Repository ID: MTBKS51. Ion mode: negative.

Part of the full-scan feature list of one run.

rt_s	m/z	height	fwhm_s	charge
43	501.915	2.2e2	4	-
43	615.891	9.5e1	3	-
43	746.849	9.3e1	3	-
43	272.955	8.4e2	4	-
43	288.933	4.7e2	4	-
43	500.915	3.4e2	3	-
43	114.986	3.2e2	5	-
43	402.912	3.2e2	4	1
43	516.891	3.0e2	3	1
43	274.955	3.0e2	4	-
43	174.953	2.8e2	5	1
43	502.914	2.6e2	3	-
43	386.934	2.2e2	3	1
43	630.871	1.6e2	3	-
43	532.869	1.3e2	3	-
43	616.896	1.2e2	4	-
43	304.912	1.2e2	3	-
43	614.892	1.1e2	4	-
43	418.890	9.8e1	4	1
43	504.903	8.9e1	4	-
43	633.858	7.4e1	3	-
43	729.876	7.1e1	3	-
43	116.985	6.3e1	5	-
43	634.867	6.2e1	4	-
43	728.871	6.1e1	3	-
43	146.958	5.5e1	4	-
43	860.826	5.4e1	2	-
44	632.870	1.5e2	3	-
44	646.847	1.1e2	3	-
44	290.932	8.4e1	4	-
44	745.847	5.8e1	3	-
44	115.988	6.0e1	5	-
45	273.958	2.7e2	4	-
46	158.975	8.4e2	5	1
46	326.898	6.9e2	2	-
46	410.859	5.6e2	2	-
46	662.743	1.5e2	2	-
46	235.927	5.4e1	2	-
47	296.877	1.4e3	3	-
47	380.838	1.2e3	3	-
47	548.759	1.0e3	3	-
47	464.799	9.5e2	3	1
47	632.721	8.1e2	3	1
47	716.679	7.3e2	2	-
47	800.642	6.9e2	3	1
47	884.605	4.9e2	3	-
47	550.758	4.9e2	3	-
47	718.679	4.7e2	3	-
47	382.839	4.3e2	3	-
47	968.565	3.8e2	2	1
47	1052.529	3.4e2	3	-
47	1136.490	3.1e2	3	-
47	1306.410	3.1e2	2	-
47	1220.445	2.3e2	2	-
47	1474.333	2.2e2	2	-
47	1388.370	1.8e2	3	-
47	112.985	1.3e2	3	-
47	636.718	1.1e2	3	-
47	1349.382	9.7e1	2	-
47	1433.346	9.2e1	3	-
47	280.906	8.9e1	3	-
47	214.919	8.6e1	3	-
47	381.847	8.2e1	3	-
47	1347.389	7.9e1	3	-
47	212.919	5.3e2	4	-
47	298.879	3.8e2	3	-
47	1478.305	1.3e2	3	-
47	888.593	1.3e2	2	-
48	806.599	1.1e3	2	-
48	638.678	7.4e2	2	-
48	722.639	6.7e2	2	-
48	554.717	5.7e2	3	-
48	1060.486	2.9e2	2	-
48	898.521	2.8e2	2	-
48	130.957	2.8e2	3	-
48	1266.399	1.1e2	4	-
48	1404.251	8.2e1	2	-
48	128.955	3.0e3	4	-
48	470.758	6.2e2	2	-
48	472.757	2.9e2	2	-
48	814.558	2.7e2	3	-
48	129.963	8.2e1	3	-
49	706.667	8.4e1	2	-
50	104.032	9.1e2	2	-
50	131.044	7.8e2	2	-
50	173.102	3.0e2	3	-
50	145.059	8.0e2	2	-
50	132.028	7.8e2	2	-
50	108.901	6.5e2	2	-
50	110.898	4.6e2	2	-
51	245.041	2.2e2	4	-
51	333.055	1.7e2	4	-
51	195.048	1.2e2	3	-
51	162.936	1.9e3	2	-
51	504.753	5.7e1	4	-
51	605.710	5.4e1	2	-
52	128.032	6.8e1	4	-
52	703.947	6.5e1	5	-
53	353.087	9.2e1	3	-
53	107.993	6.7e1	5	-
